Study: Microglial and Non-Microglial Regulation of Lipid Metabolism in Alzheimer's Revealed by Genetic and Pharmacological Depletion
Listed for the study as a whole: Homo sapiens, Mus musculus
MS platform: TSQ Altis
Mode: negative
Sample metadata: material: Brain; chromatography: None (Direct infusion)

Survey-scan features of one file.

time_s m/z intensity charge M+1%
48 691.2 2.6e4 - -
48 639.1 2.2e4 - -
48 612.8 1.4e4 - -
48 971.5 1.4e4 - -
48 957.3 1.4e4 - -
48 939.5 1.2e4 - -
48 996.9 1.0e4 - -
49 918.2 4.0e4 - -
49 675.5 3.4e4 - -
49 987.8 2.2e4 - -
49 611.4 1.4e4 - -
50 607.2 2.7e4 - -
51 758.6 8.2e4 - -
51 691.6 2.6e4 - -
51 705.2 2.6e4 - -
51 992.9 2.1e4 - -
51 663.6 1.9e4 - -
51 675.3 3.8e4 - -
51 615.4 2.1e4 - -
51 967.1 1.5e4 - -
51 995.7 9.1e3 - -
52 654.7 2.2e4 - -
52 965.6 2.1e4 - -
52 990.6 1.6e4 - -
53 939.1 1.4e4 - -
54 707.3 3.6e4 - -
54 652.9 1.6e4 - -
55 958.3 2.5e4 1 49
55 944.2 2.0e4 - -
55 996.6 1.8e4 - -
55 962.8 1.5e4 - -
55 934.9 2.0e4 1 85
55 989.4 1.3e4 - -
55 977.0 1.3e4 - -
56 666.7 1.9e4 - -
56 971.9 1.6e4 - -
56 635.8 1.1e4 - -
57 975.3 1.1e4 - -
58 624.3 3.3e4 - -
